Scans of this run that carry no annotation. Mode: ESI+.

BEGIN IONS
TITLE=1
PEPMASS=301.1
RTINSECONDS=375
56.6 4
85.8 5
133.1 5
141.1 4
149.0 4
157.3 4
161.6 4
167.1 4
175.8 4
181.5 4
189.1 7
204.7 4
218.9 4
219.9 4
222.9 4
231.0 5
231.5 4
233.9 5
235.2 5
237.6 4
242.4 4
247.1 4
252.9 4
254.9 4
258.2 4
259.3 4
266.7 5
267.2 5
272.3 5
276.3 4
276.9 4
299.2 27
300.9 4
301.1 4
301.1 100
301.2 6
END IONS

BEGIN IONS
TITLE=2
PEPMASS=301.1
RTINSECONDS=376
125.2 4
135.1 4
135.9 4
137.1 3
137.9 3
145.1 4
172.1 4
175.9 3
189.2 4
206.6 3
211.3 3
220.9 4
221.1 4
223.1 4
226.5 4
231.2 4
235.6 6
240.1 4
242.1 4
243.1 4
245.4 4
250.9 5
255.2 4
258.3 4
258.9 7
267.6 3
267.9 3
271.1 4
282.2 3
282.9 3
294.8 4
298.1 4
299.2 15
300.8 4
301.1 4
301.1 100
END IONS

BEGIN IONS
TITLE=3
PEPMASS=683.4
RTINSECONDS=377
191.1 6
207.1 7
286.1 8
315.2 8
330.9 5
359.2 6
361.2 6
387.3 7
403.2 9
407.7 5
416.0 6
454.1 6
458.5 7
468.8 6
488.3 7
505.7 6
506.8 5
548.8 8
573.1 6
585.3 7
588.8 5
591.9 8
597.3 7
599.3 7
615.8 5
619.8 8
638.1 6
657.3 6
681.4 5
683.0 6
683.4 100
683.5 7
END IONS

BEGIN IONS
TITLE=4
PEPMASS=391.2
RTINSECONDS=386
151.1 3
167.1 4
205.0 3
205.1 3
221.2 3
228.8 3
246.9 3
247.1 3
266.4 3
267.1 3
270.9 3
290.1 3
296.9 4
300.4 3
302.1 2
305.2 3
305.2 3
321.2 3
321.7 3
323.9 3
327.8 2
340.2 3
347.9 3
348.3 3
356.2 2
356.9 4
357.6 3
361.4 3
368.0 3
370.2 8
371.2 4
373.2 3
375.2 2
375.7 3
389.3 17
391.2 100
END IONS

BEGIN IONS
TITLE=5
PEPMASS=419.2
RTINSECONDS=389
61.2 4
86.8 4
95.1 4
132.4 4
139.1 5
151.0 4
163.1 4
165.0 4
167.0 4
167.1 4
179.1 4
190.1 4
200.1 4
204.9 4
224.5 4
228.8 4
229.1 4
232.1 4
238.1 4
246.1 4
303.9 5
305.5 4
308.9 5
330.1 4
339.0 4
350.9 4
361.9 4
371.9 4
388.2 5
388.2 4
396.1 4
417.2 4
417.3 8
419.1 5
419.2 16
419.3 100
END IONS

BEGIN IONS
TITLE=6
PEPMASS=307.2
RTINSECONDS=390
105.1 6
107.1 7
116.2 6
123.0 6
133.0 7
135.1 5
135.6 4
137.1 4
149.4 5
154.9 5
159.1 5
159.1 4
167.0 5
168.0 5
175.1 5
187.0 6
193.1 4
193.5 4
201.9 6
211.1 4
211.4 5
217.1 4
222.9 6
223.1 5
225.1 7
261.1 4
278.2 5
279.9 6
286.1 7
286.9 4
305.2 14
305.2 10
305.2 13
307.1 5
307.2 4
307.2 100
END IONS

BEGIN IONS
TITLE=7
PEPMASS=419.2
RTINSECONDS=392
58.3 3
109.0 3
117.1 4
125.1 4
144.0 4
147.0 4
149.0 4
149.1 4
155.1 6
171.1 4
178.1 4
181.7 4
213.1 3
291.1 4
299.2 6
301.1 4
307.2 7
313.2 3
314.9 4
344.9 4
348.9 3
351.2 4
364.3 3
367.4 4
373.0 5
376.0 5
382.9 5
388.2 4
408.1 3
417.2 4
417.2 7
417.3 5
418.9 4
419.2 29
419.2 4
419.3 100
END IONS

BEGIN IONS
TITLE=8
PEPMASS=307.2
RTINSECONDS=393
60.3 7
116.1 6
117.1 6
123.9 6
131.1 7
145.1 10
146.1 7
154.4 7
159.1 7
161.1 6
161.5 7
184.9 6
194.2 6
195.1 6
232.1 6
235.1 11
253.2 6
254.6 6
263.1 7
264.0 7
264.2 6
270.9 6
272.9 6
273.0 7
275.2 6
280.9 9
282.3 8
283.0 6
284.3 9
287.5 7
288.2 6
289.1 6
292.0 6
305.2 27
305.2 11
307.2 100
END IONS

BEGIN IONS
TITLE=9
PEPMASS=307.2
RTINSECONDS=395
122.1 7
123.5 7
134.6 8
145.1 8
163.1 7
169.1 7
171.1 7
171.2 8
175.1 9
177.1 8
181.0 15
183.1 8
183.6 9
187.3 7
203.6 8
205.5 9
208.1 11
224.2 7
249.1 7
249.2 10
257.4 8
258.0 10
263.7 8
264.1 10
266.6 8
274.6 8
284.4 11
284.6 7
287.3 14
305.0 7
305.2 18
305.2 17
305.2 8
307.1 8
307.2 16
307.2 100
END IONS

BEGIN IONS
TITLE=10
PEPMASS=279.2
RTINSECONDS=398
67.6 9
74.9 11
96.1 8
105.1 17
107.1 8
111.4 9
123.1 9
147.1 8
149.0 23
149.1 8
151.2 9
152.1 9
162.9 8
169.0 9
172.9 8
175.2 9
180.9 9
189.0 9
196.9 8
197.0 8
208.1 12
212.0 8
213.6 9
246.9 8
247.0 10
258.6 9
261.2 14
263.2 9
277.1 9
277.1 20
277.2 36
278.9 8
279.1 11
279.2 14
279.2 100
279.2 15
END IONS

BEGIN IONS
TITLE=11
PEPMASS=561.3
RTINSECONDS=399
91.0 7
140.1 7
157.1 6
165.9 6
192.7 7
221.1 6
237.1 7
249.1 5
260.1 6
263.1 5
263.1 6
264.1 7
275.1 6
278.1 7
288.9 10
294.1 6
311.7 6
315.1 6
322.1 7
334.1 6
373.2 6
417.9 6
430.9 7
433.0 6
447.1 5
472.8 6
476.8 6
487.2 6
518.8 6
519.0 5
519.5 5
528.5 6
552.2 6
558.6 6
559.3 7
561.4 100
END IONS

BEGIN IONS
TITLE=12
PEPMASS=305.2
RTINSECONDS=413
50.6 3
65.7 3
111.5 3
125.0 3
131.8 4
142.9 3
143.1 3
156.0 3
160.0 4
161.6 3
163.1 3
163.6 3
165.1 3
166.0 5
184.0 4
188.1 3
193.1 3
210.1 3
227.9 4
228.1 3
236.5 3
240.9 3
245.1 3
245.9 3
249.2 3
253.2 3
253.4 3
257.2 3
258.2 3
273.1 3
279.6 3
288.6 3
303.2 15
303.2 7
305.2 5
305.2 100
END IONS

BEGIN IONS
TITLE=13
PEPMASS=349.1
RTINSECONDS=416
49.0 3
89.9 3
95.5 3
97.4 4
121.1 3
137.1 3
155.1 4
158.3 3
169.5 3
196.4 4
218.1 3
220.1 6
235.1 7
243.2 3
260.2 3
270.3 6
272.2 3
276.6 4
278.2 3
279.0 3
281.9 3
282.9 5
287.3 3
293.6 3
305.2 4
306.1 3
307.9 3
309.1 3
311.9 4
312.2 3
315.2 4
320.9 3
330.2 3
347.2 5
349.2 100
349.2 3
END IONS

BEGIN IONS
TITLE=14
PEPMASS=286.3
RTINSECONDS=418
64.0 2
97.1 2
97.6 2
98.1 2
121.1 3
132.4 3
138.8 2
147.1 2
159.3 2
173.2 2
176.1 2
177.2 2
179.1 2
183.2 2
187.1 2
188.0 2
193.0 2
199.2 3
204.1 2
222.9 3
227.5 2
229.1 2
231.9 2
236.1 2
240.2 2
243.1 2
245.2 2
248.0 2
252.2 2
266.3 2
280.5 2
283.6 2
284.3 4
284.3 3
286.0 2
286.3 100
END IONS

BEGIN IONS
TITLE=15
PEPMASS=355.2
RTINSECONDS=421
52.5 8
96.7 9
96.8 8
119.4 8
125.0 8
133.1 8
144.5 8
157.4 7
163.1 7
166.1 8
177.2 7
181.6 10
205.1 11
208.5 7
220.9 20
222.0 10
223.1 8
230.1 9
237.1 10
241.2 7
257.2 7
259.1 8
275.1 7
288.9 12
289.4 7
290.9 8
299.1 7
312.1 11
312.2 7
321.4 10
323.4 8
333.1 9
353.2 62
355.2 8
355.2 100
355.3 47
END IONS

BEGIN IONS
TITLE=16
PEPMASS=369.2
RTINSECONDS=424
48.5 3
105.1 3
120.2 3
138.0 3
155.1 3
161.1 3
167.1 3
193.1 3
197.1 3
204.1 3
205.1 32
206.1 3
208.3 3
216.1 3
236.1 3
244.1 3
245.1 9
258.9 3
270.3 3
273.2 3
277.2 3
285.2 4
286.9 3
291.1 3
299.2 3
301.1 3
311.1 3
318.2 3
321.4 3
323.9 3
325.2 4
338.2 3
344.0 3
352.4 3
357.5 3
369.2 100
END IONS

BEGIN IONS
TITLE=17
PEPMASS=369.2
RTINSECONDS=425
51.5 9
81.8 12
113.7 7
133.9 8
137.1 7
141.0 7
156.3 7
179.1 7
204.1 7
205.1 24
205.2 7
206.1 9
221.1 11
228.6 7
245.1 20
251.8 7
268.0 7
285.2 14
306.2 9
307.2 8
309.2 10
313.4 8
324.9 8
327.2 8
328.5 9
338.2 8
338.8 8
344.8 10
361.4 10
367.1 8
367.2 8
367.3 17
369.2 100
369.3 10
369.3 13
369.4 28
END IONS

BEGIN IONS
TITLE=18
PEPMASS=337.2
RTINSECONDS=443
75.0 8
76.5 6
85.5 7
102.9 7
116.1 7
119.1 7
121.1 11
122.1 7
123.0 13
138.1 8
153.9 9
158.3 7
161.5 7
178.4 7
192.1 7
199.7 8
206.9 7
222.2 15
223.2 8
237.1 11
251.1 8
251.2 19
252.2 7
263.2 100
264.2 13
286.2 7
290.9 7
295.0 8
319.2 23
324.5 7
335.2 15
335.2 8
337.1 9
337.2 7
337.2 79
337.3 8
END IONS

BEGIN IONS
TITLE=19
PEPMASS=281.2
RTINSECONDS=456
93.3 18
135.1 14
139.6 15
149.0 15
154.9 18
166.9 18
167.1 18
168.9 14
180.1 17
186.0 14
189.2 15
198.9 13
205.0 15
208.9 19
210.1 23
214.1 14
218.1 15
220.9 15
230.1 16
231.6 15
232.9 15
233.9 14
237.2 14
238.4 13
247.6 14
252.0 15
253.9 16
266.1 14
273.2 14
277.2 14
278.9 24
279.2 18
279.2 51
281.1 26
281.2 100
281.2 14
END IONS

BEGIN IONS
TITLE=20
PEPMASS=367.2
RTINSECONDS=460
106.3 9
109.1 11
135.1 13
137.1 9
145.1 10
147.1 12
149.1 9
164.1 10
187.1 9
188.9 8
199.0 13
203.1 27
204.2 9
215.1 11
215.9 9
219.9 9
226.9 8
244.2 9
252.3 10
269.2 8
270.4 8
278.9 9
286.1 8
301.2 16
317.1 9
324.3 14
325.9 9
329.5 9
333.5 12
335.2 12
336.4 11
358.0 14
359.9 9
365.1 16
365.3 13
367.2 100
END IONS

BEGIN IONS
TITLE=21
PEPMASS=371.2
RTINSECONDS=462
101.0 4
103.8 4
125.7 4
135.1 4
155.1 4
177.1 4
178.8 4
204.1 4
205.1 4
212.2 5
219.2 4
231.5 4
231.6 4
235.2 4
245.1 6
248.9 4
261.1 4
266.1 4
275.2 4
275.3 4
281.2 5
287.0 4
293.2 5
319.5 6
324.3 5
324.9 4
325.2 9
341.4 4
345.1 4
351.3 4
368.6 4
369.2 11
369.3 29
369.4 4
371.2 13
371.3 100
END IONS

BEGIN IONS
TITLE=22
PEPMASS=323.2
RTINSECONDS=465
88.1 7
141.1 8
146.8 9
151.1 7
152.1 7
163.1 7
169.2 7
189.2 7
194.0 7
219.0 7
220.9 8
233.2 8
243.2 7
245.1 7
247.2 7
256.0 7
257.9 8
263.1 7
267.0 8
276.1 7
276.2 12
279.2 7
281.2 9
282.2 12
282.9 8
285.3 8
286.2 9
287.3 7
289.6 7
294.3 8
320.2 8
321.1 13
321.2 12
321.2 11
323.2 100
323.3 7
END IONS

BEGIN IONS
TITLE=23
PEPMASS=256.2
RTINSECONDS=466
52.0 4
59.3 3
62.5 3
101.0 3
106.2 3
129.0 3
133.1 3
159.5 3
161.1 5
171.0 4
175.1 3
175.2 5
176.7 3
176.9 3
183.9 4
185.1 3
189.0 3
189.2 6
190.2 3
192.6 3
196.9 4
198.2 3
201.2 3
203.2 3
212.1 4
216.0 3
230.8 4
232.0 3
234.9 3
237.1 3
240.3 3
241.0 3
243.0 3
245.7 3
256.2 3
256.3 100
END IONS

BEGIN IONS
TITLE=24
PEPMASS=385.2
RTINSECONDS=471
80.0 10
155.1 10
177.1 10
181.1 20
203.1 10
204.6 10
207.1 10
213.1 10
217.1 39
219.1 10
221.1 10
222.8 11
227.1 11
229.2 27
257.2 11
258.2 34
259.2 13
260.1 10
275.2 13
285.2 11
291.1 11
299.2 62
299.2 16
300.2 19
317.9 10
330.2 11
346.0 14
360.3 14
367.2 14
367.3 54
368.3 36
369.2 15
383.2 11
383.3 20
385.2 30
385.3 100
END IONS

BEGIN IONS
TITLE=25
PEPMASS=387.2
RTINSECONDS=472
54.0 6
108.6 6
162.1 9
176.1 6
177.1 10
189.1 7
204.1 6
217.1 36
218.1 9
229.2 19
235.1 7
246.1 8
247.2 10
250.1 6
257.2 12
258.2 55
259.2 15
269.2 8
269.2 6
271.2 7
273.1 8
287.2 9
298.2 9
299.2 100
300.2 16
301.2 9
316.2 6
330.2 6
367.1 6
367.3 21
368.3 15
369.2 13
370.2 13
385.2 7
385.3 44
387.3 60
END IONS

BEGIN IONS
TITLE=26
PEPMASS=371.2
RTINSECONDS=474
135.1 4
143.1 4
147.1 3
151.1 5
161.1 3
169.1 4
171.1 4
189.2 3
191.7 4
193.1 3
205.1 6
207.1 4
213.2 3
215.1 4
218.9 4
225.1 3
227.1 3
256.9 4
259.0 3
265.1 4
282.8 3
283.2 4
301.2 3
307.2 3
308.4 5
321.3 4
322.0 4
325.2 3
328.4 4
342.1 4
344.8 3
365.3 3
369.2 15
369.4 4
371.2 7
371.3 100
END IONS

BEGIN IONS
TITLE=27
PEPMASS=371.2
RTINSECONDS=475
92.6 4
114.6 4
122.1 4
144.0 4
145.1 4
175.1 4
233.2 4
242.8 4
256.2 4
257.2 4
258.3 4
264.6 4
269.2 4
271.2 5
273.5 5
288.9 9
297.2 4
302.9 4
303.8 5
305.2 4
313.2 4
320.7 6
325.2 4
327.2 4
328.0 4
330.2 4
332.7 4
335.0 4
350.8 4
353.3 6
366.6 5
369.2 4
369.2 24
371.2 9
371.2 5
371.3 100
END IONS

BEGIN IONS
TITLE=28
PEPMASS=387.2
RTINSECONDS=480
59.0 11
136.7 10
175.1 13
178.1 15
181.1 11
191.1 10
201.1 10
201.8 10
218.1 62
219.1 15
230.2 10
231.1 9
238.7 9
239.2 10
245.1 10
247.1 14
249.8 9
258.2 9
259.1 100
260.1 29
264.9 9
273.1 13
286.3 10
299.2 26
300.8 10
329.2 17
338.2 12
346.3 10
367.3 9
369.2 24
371.3 10
385.2 11
385.3 26
385.4 12
387.2 18
387.3 87
END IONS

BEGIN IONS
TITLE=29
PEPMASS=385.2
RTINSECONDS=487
100.1 9
121.0 11
123.0 15
149.1 19
165.2 9
167.1 9
178.1 18
202.1 9
203.1 9
205.1 11
207.4 10
219.1 35
220.1 9
229.2 16
231.1 50
232.1 16
235.2 10
247.1 19
255.2 18
259.1 24
271.2 9
321.9 11
327.2 9
351.5 9
360.3 10
366.2 9
367.3 83
368.2 9
368.3 21
369.3 10
382.6 12
383.1 10
383.3 15
385.2 11
385.3 100
385.4 9
END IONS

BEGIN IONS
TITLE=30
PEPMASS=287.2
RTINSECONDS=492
67.8 4
76.5 4
122.1 3
127.2 4
128.0 3
135.1 4
149.7 3
150.3 4
152.1 4
154.1 4
161.1 6
161.6 4
162.1 4
163.0 3
164.2 4
173.1 4
173.4 3
189.0 4
193.6 3
199.5 4
218.9 3
220.9 5
222.9 3
226.3 4
229.5 4
235.2 4
264.2 3
267.2 4
268.3 5
268.9 3
281.8 4
285.2 4
286.9 3
287.1 3
287.2 100
287.3 36
END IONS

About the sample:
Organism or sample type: Cyanobacteria
Acquired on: maXis
Preparation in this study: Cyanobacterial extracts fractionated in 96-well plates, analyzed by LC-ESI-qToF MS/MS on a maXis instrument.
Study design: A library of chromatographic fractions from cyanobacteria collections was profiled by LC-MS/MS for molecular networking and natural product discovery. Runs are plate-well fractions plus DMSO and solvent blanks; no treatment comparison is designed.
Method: LC-ESI-qToF MS/MS, maXis
Data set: Cyanobacteria
